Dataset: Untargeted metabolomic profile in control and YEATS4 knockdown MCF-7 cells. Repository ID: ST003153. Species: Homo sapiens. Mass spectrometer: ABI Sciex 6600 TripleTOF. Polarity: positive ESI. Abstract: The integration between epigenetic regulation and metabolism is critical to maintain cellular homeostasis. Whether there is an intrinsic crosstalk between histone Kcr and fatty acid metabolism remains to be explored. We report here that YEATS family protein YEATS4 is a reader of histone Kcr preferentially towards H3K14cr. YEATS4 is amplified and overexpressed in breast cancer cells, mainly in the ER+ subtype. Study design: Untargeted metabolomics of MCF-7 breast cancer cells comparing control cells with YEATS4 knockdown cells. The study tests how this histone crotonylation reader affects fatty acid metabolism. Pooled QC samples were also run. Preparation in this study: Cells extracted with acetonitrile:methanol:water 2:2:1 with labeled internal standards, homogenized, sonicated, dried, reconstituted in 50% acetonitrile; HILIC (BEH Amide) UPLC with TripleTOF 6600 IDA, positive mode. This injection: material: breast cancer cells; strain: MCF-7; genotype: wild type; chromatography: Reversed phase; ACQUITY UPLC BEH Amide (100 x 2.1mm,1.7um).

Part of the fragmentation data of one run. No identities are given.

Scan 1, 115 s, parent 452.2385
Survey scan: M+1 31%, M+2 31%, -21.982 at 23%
120.0797  100,
74.0617  32,
86.1014  32,
136.0654  32,
233.1703  32,
279.1913  32,
48.9330  16,
58.0008  16,
87.9948  16,
95.0891  16,
99.8871  16,
107.9587  16,
134.0858  16,
140.9661  16,
146.0622  16,
147.0865  16,
173.0975  16,
173.9640  16

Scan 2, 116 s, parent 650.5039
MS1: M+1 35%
184.0794  100,
650.5001  24

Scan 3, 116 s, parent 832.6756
184.0794  100,
826.6343  6,
73.0373  3,
221.0902  3,
355.0775  3,
356.0793  3,
522.3735  3

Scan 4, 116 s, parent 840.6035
832.6252  100,
184.0756  47,
755.5646  33,
262.0642  13,
699.5440  13,
735.2178  13,
822.6309  13,
56.9842  7,
127.9907  7,
145.8160  7,
158.9988  7,
190.8951  7,
215.2511  7,
336.0473  7,
361.2961  7,
362.1995  7,
381.3643  7,
456.2331  7

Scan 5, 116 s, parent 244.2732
57.0723  100,
130.0739  100,
55.0562  60,
43.0544  40,
69.0714  40,
71.0867  40,
76.0793  40,
79.0572  40,
83.0974  40,
85.1054  40,
86.0975  40,
93.0784  40,
95.0890  40,
97.1018  40,
121.1075  40,
180.1837  40,
44.0486  20,
59.9107  20

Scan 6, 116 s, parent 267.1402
122.0760  100,
81.0477  41,
123.0858  35,
124.0889  35,
98.9887  28,
136.0621  21,
137.0672  21,
139.1084  21,
192.1222  21,
239.1655  21,
69.0726  14,
70.0678  14,
85.0678  14,
101.0647  14,
130.0723  14,
151.1001  14,
152.0448  14,
167.1004  14

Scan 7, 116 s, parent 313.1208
136.0670  100,
57.0723  34,
81.0730  22,
91.0557  22,
93.0702  22,
129.1060  22,
160.0495  22,
219.1302  22,
41.0405  11,
60.9979  11,
67.0541  11,
71.0867  11,
79.0560  11,
83.0846  11,
103.0210  11,
110.0819  11,
116.8643  11,
120.0873  11

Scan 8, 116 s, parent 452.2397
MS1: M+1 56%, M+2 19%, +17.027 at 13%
120.0858  100,
136.0703  17,
279.1771  17,
51.9946  8,
82.0834  8,
85.0924  8,
86.1027  8,
89.0658  8,
103.0281  8,
104.0577  8,
109.1050  8,
113.0447  8,
146.0723  8,
167.9043  8,
174.0751  8,
177.0807  8,
219.2425  8,
233.1788  8

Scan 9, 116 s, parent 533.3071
143.0225  100,
163.8841  67,
195.0081  67,
379.3085  67,
55.0166  33,
120.0812  33,
162.8782  33,
165.1098  33,
180.1440  33,
183.9211  33,
243.2142  33,
254.3120  33,
256.1755  33,
259.9322  33,
269.0559  33,
306.3150  33,
308.0071  33,
319.3744  33

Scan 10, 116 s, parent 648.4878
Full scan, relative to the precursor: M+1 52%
184.0793  100,
648.4833  29,
86.0975  4,
507.4617  4,
533.3351  4,
631.3975  4,
58.9076  2,
71.0713  2,
89.0619  2,
112.1351  2,
112.8729  2,
133.0965  2,
146.0349  2,
164.1685  2,
192.0403  2,
199.1016  2,
200.0526  2,
208.0077  2

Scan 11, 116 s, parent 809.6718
184.0755  100,
185.0817  31,
648.4905  11,
125.0017  5,
86.0962  3,
262.0504  3,
668.5416  3,
724.5069  3,
750.5507  3,
791.5536  3

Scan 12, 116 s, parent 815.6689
809.6024  100,
184.0793  18,
185.0874  8,
797.6028  8,
186.0907  6,
636.7767  6,
808.6390  6,
83.1115  3,
146.0502  3,
152.9976  3,
154.8930  3,
187.0947  3,
242.8987  3,
254.3142  3,
302.0183  3,
324.0933  3,
339.2985  3,
362.2715  3

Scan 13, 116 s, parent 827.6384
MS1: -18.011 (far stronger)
827.6322  100,
815.6317  62,
184.0774  46,
809.6264  46,
683.4716  31,
726.5549  31,
742.5560  31,
768.5647  31,
67.9003  15,
87.9315  15,
161.9647  15,
175.0983  15,
185.0893  15,
222.2116  15,
236.0482  15,
236.2901  15,
322.7765  15,
354.2331  15

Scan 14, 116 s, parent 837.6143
184.0812  100,
752.5425  39,
827.6322  32,
132.0803  16,
185.0817  16,
451.9921  16,
526.2993  16,
168.8417  8,
189.9311  8,
203.1115  8,
238.9005  8,
262.0755  8,
263.0706  8,
268.9176  8,
274.7986  8,
324.6602  8,
327.1695  8,
364.2537  8

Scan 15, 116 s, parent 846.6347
837.6487  100,
184.0793  41,
700.5179  41,
98.9118  27,
525.9673  27,
705.5894  27,
726.5397  27,
787.5099  27,
791.5417  27,
794.5576  27,
163.8698  14,
187.0697  14,
213.2125  14,
246.9654  14,
261.2025  14,
277.2877  14,
278.1120  14,
281.9430  14

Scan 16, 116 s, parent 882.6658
184.0793  100,
866.2884  50,
155.1800  25,
179.8254  25,
198.0006  25,
232.2890  25,
241.8463  25,
243.1287  25,
282.7601  25,
305.9806  25,
309.0463  25,
385.0009  25,
386.9724  25,
440.8424  25,
450.3056  25,
452.7633  25,
515.7838  25,
519.0317  25

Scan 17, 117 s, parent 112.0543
95.0274  100,
83.0603  25,
82.0566  20,
112.0547  20,
67.0334  15,
69.0481  15,
52.0229  10,
55.0447  10,
68.0161  10,
81.0451  10,
84.0636  10,
94.0408  10,
42.0369  5,
43.0212  5,
53.9141  5,
54.9322  5,
56.0460  5,
59.9618  5

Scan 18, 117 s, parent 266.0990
136.0670  100,
59.0523  7,
87.0468  7,
96.0838  7,
100.0767  7,
119.0347  7,
55.9661  3,
57.0341  3,
60.9902  3,
62.0728  3,
69.0446  3,
73.0276  3,
78.9872  3,
82.0324  3,
83.0539  3,
84.0611  3,
90.0874  3,
95.0260  3

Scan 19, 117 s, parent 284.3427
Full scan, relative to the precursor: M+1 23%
284.3433  100,
60.0827  13,
136.0670  10,
57.0712  3,
67.0552  3,
69.0703  3,
71.0144  3,
85.1041  3,
111.0824  3,
41.0396  1,
44.0486  1,
55.0718  1,
58.0693  1,
73.0300  1,
89.0672  1,
91.0570  1,
95.0890  1,
97.0616  1

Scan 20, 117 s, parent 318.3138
284.3433  100,
60.0457  45,
79.0472  15,
81.0730  15,
83.0539  15,
121.0410  15,
130.0562  15,
147.0898  15,
148.0937  15,
154.0930  15,
160.1562  15,
167.1186  15,
171.0622  15,
185.8530  15,
207.1835  15,
209.1626  15,
221.1842  15,
226.0133  15

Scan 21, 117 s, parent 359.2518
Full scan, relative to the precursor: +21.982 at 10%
238.2254  100,
296.2166  31,
109.1035  16,
279.1959  16,
67.0564  11,
76.0229  11,
107.0944  11,
132.0141  11,
203.1836  11,
268.1922  11,
271.0930  11,
280.2348  11,
288.1237  11,
314.2365  11,
342.2144  11,
84.0443  5,
86.0036  5,
111.0247  5

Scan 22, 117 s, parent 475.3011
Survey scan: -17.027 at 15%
339.3037  100,
111.0572  67,
137.0030  67,
193.0349  67,
211.0489  67,
296.2142  67,
67.0426  33,
106.0687  33,
150.0481  33,
151.9702  33,
158.1722  33,
190.0590  33,
191.8028  33,
218.9139  33,
253.1635  33,
258.7236  33,
261.0981  33,
263.1504  33

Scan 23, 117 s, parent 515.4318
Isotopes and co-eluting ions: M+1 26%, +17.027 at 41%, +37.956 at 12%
143.0225  100,
100.0402  67,
115.0257  67,
339.3115  67,
55.0187  33,
89.0075  33,
96.0191  33,
155.0067  33,
195.0650  33,
212.2634  33,
216.0290  33,
229.0596  33,
229.1638  33,
287.2370  33,
313.0368  33,
314.7424  33,
349.7980  33,
351.7221  33

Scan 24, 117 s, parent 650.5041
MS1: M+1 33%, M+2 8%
184.0812  100,
650.5070  24

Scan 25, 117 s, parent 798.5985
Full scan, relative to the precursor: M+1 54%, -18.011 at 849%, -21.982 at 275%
798.5994  100,
776.6038  48,
184.0793  48,
780.5684  20,
758.5649  8,
136.0637  6,
657.5658  6,
700.5215  6,
739.5184  6,
527.1379  4,
544.3682  4,
639.5139  4,
754.5216  4,
176.1674  2,
183.8582  2,
186.8007  2,
190.1733  2,
247.9868  2

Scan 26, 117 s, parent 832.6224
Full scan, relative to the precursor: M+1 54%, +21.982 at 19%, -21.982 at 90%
832.6248  100,
184.0755  55,
798.5795  13,
780.5645  4,
125.0032  2,
355.0774  2,
522.3669  2,
739.4954  2,
773.5090  2,
814.5885  2

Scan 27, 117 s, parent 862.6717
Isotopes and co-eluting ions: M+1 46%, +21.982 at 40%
832.6167  100,
184.0774  80,
65.9458  4,
92.1020  4,
93.9155  4,
107.1322  4,
143.9400  4,
146.1504  4,
196.0555  4,
235.2996  4,
253.0160  4,
262.0641  4,
268.0265  4,
281.1342  4,
308.7845  4,
357.9937  4,
358.3341  4,
365.3999  4

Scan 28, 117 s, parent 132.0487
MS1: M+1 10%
43.0562  100,
44.0532  100,
62.9339  67,
69.0726  67,
72.0473  67,
77.0434  67,
86.1105  67,
41.0405  33,
57.0574  33,
70.0548  33,
41.9686  29,
44.9834  29,
46.9365  29,
49.0658  29,
51.9915  29,
54.0772  29,
56.0534  29,
62.0894  29

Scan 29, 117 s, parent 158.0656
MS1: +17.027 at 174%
130.0658  100,
103.0580  42,
77.0384  12,
57.0733  7,
69.0726  7,
128.0526  5,
131.0759  5,
42.0341  2,
43.0193  2,
46.0262  2,
86.0362  2,
90.0260  2,
91.0557  2,
98.0374  2,
99.0586  2,
104.0477  2,
115.0573  2,
127.9476  2

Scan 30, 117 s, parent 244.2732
83.0859  100,
95.0876  89,
81.0717  61,
97.1017  49,
71.0879  46,
67.0564  44,
55.0562  42,
57.0701  40,
130.0674  40,
180.1798  39,
121.1059  36,
124.1170  35,
69.0691  32,
163.1509  30,
107.0886  29,
100.0767  28,
43.0562  28,
111.0839  26

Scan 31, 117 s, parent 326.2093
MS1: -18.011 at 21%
57.0701  100,
180.1817  100,
59.0490  67,
79.0559  67,
81.0805  67,
83.0859  67,
86.0610  67,
88.0462  67,
95.0876  67,
127.0447  67,
130.0690  67,
254.2110  67,
55.0551  33,
56.0544  33,
58.0896  33,
69.0761  33,
70.0313  33,
78.1116  33

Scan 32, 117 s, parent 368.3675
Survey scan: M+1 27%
309.2934  100,
69.0691  40,
244.1641  40,
368.3716  40,
55.0645  20,
64.0188  20,
65.9778  20,
72.0688  20,
89.8607  20,
93.0621  20,
133.1046  20,
144.1322  20,
157.1117  20,
158.1598  20,
159.0766  20,
165.1206  20,
175.9752  20,
176.8170  20

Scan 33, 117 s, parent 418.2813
89.0605  100,
86.0988  67,
101.0618  67,
133.0868  67,
184.0831  67,
195.1278  67,
245.9461  67,
309.3082  67,
358.3154  67,
73.0276  33,
120.8616  33,
131.0582  33,
145.0769  33,
150.0618  33,
151.0827  33,
167.1294  33,
177.1218  33,
207.1309  33

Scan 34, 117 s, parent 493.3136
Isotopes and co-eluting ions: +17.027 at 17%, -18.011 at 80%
339.2984  100,
155.0137  26,
109.0815  13,
123.1232  8,
137.1396  8,
211.0448  8,
475.3218  8,
55.0551  4,
59.9248  4,
68.9138  4,
69.0702  4,
83.0923  4,
97.0657  4,
98.9901  4,
100.9361  4,
101.0732  4,
105.9673  4,
107.0857  4

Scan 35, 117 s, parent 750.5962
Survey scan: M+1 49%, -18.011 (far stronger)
750.5967  100,
184.0792  79,
496.3632  5,
185.0816  4,
186.0829  4,
339.3139  4,
478.3477  4,
609.5192  4,
691.4674  4,
137.0014  2,
149.1422  2,
162.9571  2,
191.1066  2,
234.9676  2,
267.9298  2,
291.7346  2,
293.7617  2,
321.9714  2

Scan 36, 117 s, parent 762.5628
184.0792  100,
750.6005  20,
621.5167  19,
744.5485  13,
185.0836  7,
728.5562  6,
186.0868  5,
311.2688  4,
603.5626  4,
86.0975  2,
125.0001  2,
265.2680  2,
339.3088  2,
452.2998  2,
502.7270  2,
688.4921  2

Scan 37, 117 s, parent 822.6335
762.6111  100,
184.0773  89,
804.5994  48,
603.5419  32,
621.5833  32,
744.5677  24,
341.0143  16,
681.6135  16,
726.5281  16,
739.2545  16,
761.6101  16,
763.5156  16,
139.0620  8,
155.8021  8,
181.8399  8,
183.1062  8,
185.0855  8,
186.0753  8

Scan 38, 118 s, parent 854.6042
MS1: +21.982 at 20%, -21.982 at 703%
184.0811  100,
822.5899  52,
449.2712  18,
657.8648  18,
726.5508  18,
758.4099  18,
763.5234  18,
795.5242  18,
136.9158  9,
142.8612  9,
163.1239  9,
165.8003  9,
168.0992  9,
187.0812  9,
236.9559  9,
251.0993  9,
272.7011  9,
274.0233  9

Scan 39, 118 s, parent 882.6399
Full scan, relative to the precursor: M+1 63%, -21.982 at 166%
882.6371  100,
854.6093  34,
184.0754  26,
415.7966  13,
615.9689  13,
64.8819  7,
70.9031  7,
97.0851  7,
111.9937  7,
165.1603  7,
187.7854  7,
221.1486  7,
232.7368  7,
276.1350  7,
296.2020  7,
325.6586  7,
363.2993  7,
365.4508  7

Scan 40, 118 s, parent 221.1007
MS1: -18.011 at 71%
158.0644  100,
107.0522  57,
130.0722  43,
132.0496  43,
157.0817  43,
74.0278  14,
90.1114  14,
97.0685  14,
97.9970  14,
102.0901  14,
147.0966  14,
175.0945  14,
176.1170  14,
204.0599  14,
215.1375  14,
218.1181  14,
142.9922  12,
143.1183  12

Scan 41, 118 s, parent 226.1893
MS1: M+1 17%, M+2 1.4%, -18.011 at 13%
55.0551  100,
83.0872  97,
69.0691  55,
43.0544  44,
67.0564  44,
81.0742  44,
95.0876  44,
97.1059  44,
107.0886  44,
41.0405  33,
57.0723  33,
79.0572  33,
93.0756  33,
121.1059  33,
124.1139  33,
70.0666  22,
71.0867  22,
72.0831  22

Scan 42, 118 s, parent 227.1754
96.0879  100,
43.0202  67,
58.0736  67,
69.0726  67,
71.0879  67,
79.0559  67,
83.0859  67,
95.0890  67,
97.1031  67,
51.9257  33,
55.0520  33,
56.0502  33,
57.0701  33,
65.0122  33,
67.0610  33,
72.0831  33,
80.0625  33,
81.0780  33

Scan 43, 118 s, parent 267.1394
123.0811  100,
124.0920  100,
122.0729  95,
81.0502  56,
151.1052  56,
136.0686  42,
209.1503  42,
98.9859  28,
137.0704  28,
139.1067  28,
146.0723  28,
239.1546  28,
249.1301  28,
70.9765  14,
106.0643  14,
111.0468  14,
114.0420  14,
117.0421  14

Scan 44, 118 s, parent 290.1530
242.2595  100,
56.0492  23,
74.0653  17,
118.0905  17,
67.0552  11,
88.0818  11,
97.1031  11,
122.0791  11,
146.0672  11,
154.1296  11,
228.7959  11,
272.2673  11,
41.0396  6,
42.0314  6,
43.0581  6,
44.0523  6,
57.0776  6,
58.0714  6

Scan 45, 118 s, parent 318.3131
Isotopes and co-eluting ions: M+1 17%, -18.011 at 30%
60.0456  100,
242.2573  75,
187.1446  50,
257.0963  50,
282.2923  50,
290.2890  50,
55.0238  25,
83.0885  25,
86.1027  25,
91.0517  25,
97.1017  25,
104.0878  25,
109.1035  25,
115.0890  25,
123.0484  25,
136.0637  25,
147.0880  25,
148.0680  25

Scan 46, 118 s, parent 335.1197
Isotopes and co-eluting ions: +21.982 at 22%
160.0477  100,
176.0741  67,
114.0390  37,
98.0304  22,
58.9950  15,
91.0570  15,
150.0567  15,
62.0839  7,
115.0799  7,
131.0711  7,
136.0440  7,
142.0125  7,
147.0676  7,
155.0679  7,
169.1851  7,
172.0303  7,
189.0837  7,
193.1715  7

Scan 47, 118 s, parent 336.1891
336.1888  100,
105.0737  67,
161.0449  16,
114.0405  12,
160.0495  12,
157.0571  8,
176.0834  8,
177.0806  8,
190.0764  8,
43.0544  4,
70.0325  4,
77.0397  4,
79.0547  4,
91.0570  4,
115.0483  4,
143.0948  4,
155.0679  4,
158.1563  4

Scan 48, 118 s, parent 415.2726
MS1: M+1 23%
169.0992  100,
141.1045  46,
134.0857  38,
70.0654  36,
86.0988  29,
247.1730  26,
282.1978  19,
415.2695  15,
229.1659  14,
300.2063  12,
157.1381  9,
185.1371  7,
397.2549  7,
48.9930  5,
58.0650  5,
116.0786  5,
144.0715  5,
181.0335  5

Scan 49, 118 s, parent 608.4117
133.0916  100,
169.1029  100,
177.1143  100,
89.0658  75,
184.0850  75,
591.3884  75,
64.0447  50,
141.1062  50,
188.9871  50,
265.1764  50,
467.4192  50,
175.9286  25,
180.9333  25,
196.0004  25,
221.1486  25,
221.9372  25,
223.0671  25,
226.1125  25

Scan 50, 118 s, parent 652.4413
184.0792  100,
89.0618  27,
185.0836  27,
186.0849  27,
265.1764  20,
635.4048  20,
87.9816  14,
133.0932  14,
177.1180  14,
353.2339  14,
395.2211  14,
403.0291  14,
591.3986  14,
608.3851  14,
67.9477  7,
78.9011  7,
102.1171  7,
104.0147  7

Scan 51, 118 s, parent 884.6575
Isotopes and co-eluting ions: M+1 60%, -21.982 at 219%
884.6633  100,
184.0811  32,
652.4797  4,
171.1246  2,
177.0825  2,
185.0836  2,
186.0829  2,
215.2509  2,
247.7699  2,
262.0458  2,
262.2028  2,
295.2667  2,
296.8820  2,
349.4327  2,
350.1318  2,
362.2715  2,
378.8050  2,
379.7383  2

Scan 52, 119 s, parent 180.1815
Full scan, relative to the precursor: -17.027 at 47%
107.0508  100,
45.0353  74,
124.1154  30,
137.0622  30,
178.0470  30,
43.0313  15,
43.9721  15,
48.9526  15,
55.0489  15,
56.9640  15,
57.0701  15,
61.0133  15,
69.0014  15,
74.0278  15,
77.0434  15,
79.0584  15,
81.0704  15,
96.0865  15

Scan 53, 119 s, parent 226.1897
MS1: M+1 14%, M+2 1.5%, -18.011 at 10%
55.0551  100,
69.0702  51,
83.0884  42,
57.0712  36,
107.0900  24,
93.0702  24,
81.0729  21,
95.0890  21,
67.0552  19,
79.0559  19,
97.1017  19,
111.0809  15,
121.1043  15,
43.0581  11,
77.0397  11,
100.0767  11,
110.0937  11,
124.1186  11

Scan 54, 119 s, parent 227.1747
55.0551  100,
83.0872  60,
69.0352  40,
70.0725  40,
79.0534  40,
84.0829  40,
86.0062  40,
91.0543  40,
95.0876  40,
42.0378  20,
43.0516  20,
57.0723  20,
58.9983  20,
68.0532  20,
73.0408  20,
82.0693  20,
93.0634  20,
94.0694  20

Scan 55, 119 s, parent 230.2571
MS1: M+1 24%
58.0661  100,
57.0701  67,
97.0671  67,
41.0414  33,
41.9230  33,
43.0230  33,
44.0532  33,
59.0479  33,
62.0606  33,
67.0425  33,
70.0642  33,
71.0890  33,
98.9985  33,
110.0715  33,
119.1328  33,
122.0496  33,
133.0219  33,
135.1064  33

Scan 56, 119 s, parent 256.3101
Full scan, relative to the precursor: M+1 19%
256.3104  100,
60.0805  22,
43.0544  5,
45.0334  3,
57.0701  3,
71.0867  3,
89.0671  3,
44.0514  2,
55.0197  2,
58.0671  2,
79.0459  2,
85.1106  2,
88.0791  2,
105.0752  2,
108.0491  2,
126.0834  2,
148.0697  2,
149.9637  2

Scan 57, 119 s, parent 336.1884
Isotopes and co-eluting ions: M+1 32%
336.1913  100,
105.0708  78,
256.3104  41,
160.0513  14,
161.0538  14,
176.0778  9,
177.0844  9,
232.1241  9,
48.9910  5,
79.0547  5,
79.9142  5,
88.0264  5,
98.0290  5,
101.0604  5,
103.0552  5,
106.9476  5,
123.8338  5,
153.0584  5

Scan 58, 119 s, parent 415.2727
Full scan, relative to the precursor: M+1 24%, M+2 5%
169.1029  100,
134.0841  41,
70.0654  39,
141.1095  28,
229.1616  20,
282.1908  16,
86.1001  16,
247.1730  10,
185.1352  6,
300.1990  6,
116.0726  5,
157.1399  5,
336.1965  5,
397.2604  5,
415.2723  5,
232.1176  3

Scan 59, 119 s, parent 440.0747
440.0725  100,
169.1010  32,
139.0371  24,
141.1079  24,
70.0678  16,
247.1819  16,
282.1978  16,
300.2063  16,
61.0737  8,
72.0938  8,
81.9790  8,
114.0600  8,
116.0771  8,
129.1618  8,
134.0841  8,
185.1314  8,
205.0689  8,
211.1734  8

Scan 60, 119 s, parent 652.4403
184.0773  100,
185.0816  81,
177.1180  45,
635.4189  45,
133.0868  33,
186.0887  33,
87.0429  22,
89.0605  22,
440.0784  22,
134.0467  11,
194.1866  11,
200.0585  11,
207.9691  11,
211.1183  11,
214.1163  11,
218.8514  11,
236.1928  11,
258.2920  11

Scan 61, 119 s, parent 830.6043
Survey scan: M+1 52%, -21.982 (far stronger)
830.6063  100,
184.0792  21,
771.5206  6,
155.9424  4,
370.2351  4,
435.9371  4,
535.9866  4,
652.5120  4,
732.5979  4,
770.5372  4,
812.5599  4,
151.8212  2,
158.8569  2,
168.0755  2,
183.8429  2,
185.0855  2,
189.0740  2,
204.0378  2

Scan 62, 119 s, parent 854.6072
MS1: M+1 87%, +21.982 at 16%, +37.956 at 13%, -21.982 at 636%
854.6052  100,
184.0792  49,
830.6144  48,
647.5244  6,
756.5378  6,
795.5281  6,
827.3369  6,
133.9881  3,
143.9905  3,
144.8603  3,
145.9653  3,
168.0391  3,
183.0948  3,
184.9803  3,
197.0170  3,
209.2479  3,
234.2637  3,
253.2596  3

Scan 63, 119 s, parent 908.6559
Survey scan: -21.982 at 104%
908.6458  100,
854.6011  36,
184.0792  33,
431.1002  9,
63.0432  5,
63.9716  5,
79.0922  5,
172.8479  5,
247.8806  5,
248.2458  5,
325.9301  5,
370.1405  5,
372.0085  5,
438.7704  5,
471.0114  5,
476.2629  5,
486.5091  5,
518.2666  5

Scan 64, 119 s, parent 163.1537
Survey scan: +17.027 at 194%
117.0603  100,
130.0690  75,
45.0343  50,
57.0712  50,
93.0716  50,
107.0595  50,
44.0542  25,
53.0231  25,
65.0394  25,
68.0428  25,
70.0431  25,
77.0458  25,
80.0525  25,
90.0380  25,
91.0436  25,
92.0278  25,
94.0285  25,
108.0579  25

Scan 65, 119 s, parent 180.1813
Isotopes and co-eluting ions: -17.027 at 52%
107.0508  100,
45.0334  64,
79.0572  29,
112.0621  29,
41.0414  19,
57.0733  19,
68.0265  19,
77.0384  19,
81.0729  19,
95.0589  19,
97.9942  19,
137.0622  19,
138.0446  19,
42.0350  10,
43.0295  10,
44.0504  10,
53.0272  10,
53.9884  10

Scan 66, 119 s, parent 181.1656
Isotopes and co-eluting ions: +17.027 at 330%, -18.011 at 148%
98.9761  100,
54.9842  8,
149.0272  8,
46.0396  5,
79.0547  5,
93.0350  5,
97.9915  5,
108.0433  5,
123.0827  5,
125.1085  5,
133.0284  5,
57.0744  3,
60.0435  3,
65.0382  3,
65.9675  3,
69.0469  3,
71.9531  3,
73.0492  3

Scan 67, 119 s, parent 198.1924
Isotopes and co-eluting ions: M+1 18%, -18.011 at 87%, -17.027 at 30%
83.0910  100,
98.9789  100,
55.0572  67,
67.0564  67,
69.0702  67,
84.0842  67,
100.0219  67,
139.0934  67,
184.2375  67,
41.0369  33,
43.0590  33,
45.0362  33,
57.0733  33,
72.0390  33,
73.0300  33,
96.9771  33,
97.9901  33,
121.8757  33

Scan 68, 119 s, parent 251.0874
137.0474  100,
223.9832  17,
59.0479  6,
196.9775  6,
67.0241  4,
110.0421  4,
119.0392  4,
149.0341  4,
48.0191  2,
57.0362  2,
59.9237  2,
61.9024  2,
64.0053  2,
76.0376  2,
83.0616  2,
89.0220  2,
97.0353  2,
101.0590  2

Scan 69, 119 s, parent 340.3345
322.2590  100,
281.2567  95,
209.1747  91,
114.0961  54,
226.1992  54,
227.1789  43,
69.0726  32,
83.0872  32,
136.0653  32,
137.0507  32,
96.0879  22,
259.2188  22,
55.0530  11,
73.0144  11,
81.0717  11,
84.0791  11,
97.0699  11,
107.0828  11

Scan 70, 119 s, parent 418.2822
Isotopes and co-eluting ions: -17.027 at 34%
145.0888  100,
133.0868  87,
89.0618  64,
86.0962  48,
136.0703  32,
151.1086  32,
177.1274  32,
209.1808  32,
227.1810  32,
313.0516  32,
357.2229  32,
401.2395  32,
43.9423  16,
45.0353  16,
57.0341  16,
87.0455  16,
87.8748  16,
92.0117  16

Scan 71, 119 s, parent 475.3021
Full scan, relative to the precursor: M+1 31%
137.0014  100,
155.0172  100,
193.0387  100,
211.0489  100,
265.2657  100,
47.0405  50,
77.0212  50,
81.0704  50,
97.0893  50,
123.9824  50,
161.1394  50,
189.0257  50,
238.2904  50,
254.8904  50,
284.0707  50,
300.1601  50,
339.3165  50,
356.1559  50

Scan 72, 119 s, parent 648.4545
184.0811  100,
631.3939  9,
53.9357  4,
60.9946  4,
71.0713  4,
145.0888  4,
179.9611  4,
180.9276  4,
235.1185  4,
242.9928  4,
290.1190  4,
321.0642  4,
348.3538  4,
349.2042  4,
354.8946  4,
355.0349  4,
372.2687  4,
381.8664  4

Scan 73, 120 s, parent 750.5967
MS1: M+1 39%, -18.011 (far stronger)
750.5967  100,
184.0792  91,
185.0855  8,
732.5598  8,
496.3507  6,
609.5123  6,
186.0829  4,
591.5764  4,
648.4617  4,
314.3335  2,
341.8505  2,
349.2068  2,
356.3098  2,
358.9622  2,
360.2654  2,
361.2664  2,
363.3503  2,
386.9474  2

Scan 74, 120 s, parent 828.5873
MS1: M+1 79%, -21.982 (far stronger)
828.5864  100,
750.6082  39,
184.0773  22,
769.5076  17,
44.0141  9,
128.9224  9,
810.5822  9,
61.9643  4,
86.0936  4,
122.9112  4,
207.0824  4,
241.1561  4,
258.2174  4,
274.9896  4,
356.6706  4,
356.9520  4,
452.4523  4,
513.1888  4
